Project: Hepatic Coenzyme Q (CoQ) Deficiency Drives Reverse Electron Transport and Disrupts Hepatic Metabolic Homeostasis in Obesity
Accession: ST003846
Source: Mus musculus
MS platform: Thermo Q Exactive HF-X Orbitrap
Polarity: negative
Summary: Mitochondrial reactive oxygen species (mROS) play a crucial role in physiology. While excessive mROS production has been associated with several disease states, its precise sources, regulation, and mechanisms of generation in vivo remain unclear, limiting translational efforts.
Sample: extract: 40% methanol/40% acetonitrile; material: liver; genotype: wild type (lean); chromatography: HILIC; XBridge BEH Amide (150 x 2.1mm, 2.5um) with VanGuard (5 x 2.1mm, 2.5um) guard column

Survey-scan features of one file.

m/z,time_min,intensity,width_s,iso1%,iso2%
597.181,7.47,6.4e4,6,-,-
292.950,7.47,6.1e4,9,-,-
273.886,7.47,5.6e4,47,-,-
168.043,7.47,5.5e4,5,-,-
575.199,7.47,5.2e4,6,-,-
513.198,7.47,5.1e4,6,-,-
279.025,7.47,4.9e4,8,-,-
302.161,7.47,4.6e4,8,-,-
182.922,7.47,4.3e4,14,-,-
340.078,7.47,4.2e4,8,-,-
159.067,7.47,4.0e4,23,-,-
595.202,7.47,3.9e4,5,-,-
352.084,7.47,3.9e4,5,-,-
226.049,7.47,3.8e4,6,-,-
219.004,7.47,3.6e4,9,-,-
159.030,7.47,3.6e4,9,-,-
203.854,7.47,3.4e4,62,-,-
257.044,7.47,3.4e4,5,-,-
480.124,7.47,3.0e4,5,-,-
659.182,7.47,3.0e4,5,-,-
832.304,7.47,2.9e4,5,-,-
420.102,7.47,2.9e4,8,-,-
229.181,7.47,2.7e4,18,-,-
267.025,7.47,2.7e4,8,-,-
317.002,7.47,2.6e4,8,-,-
422.082,7.47,2.4e4,9,-,-
132.896,7.47,2.0e4,42,-,-
181.961,7.47,2.0e4,41,-,-
216.924,7.47,1.9e4,20,-,-
96.970,7.47,1.8e4,10,-,-
402.079,7.47,1.8e4,6,-,-
228.205,7.47,1.8e4,34,-,-
272.891,7.47,1.6e4,32,-,-
185.022,7.47,1.6e4,5,-,-
315.913,7.47,1.6e4,5,-,-
361.139,7.49,8.2e4,7,-,-
274.992,7.49,5.8e4,10,-,-
256.981,7.49,4.0e4,8,-,-
294.948,7.49,4.0e4,10,-,-
207.004,7.49,3.7e4,6,-,-
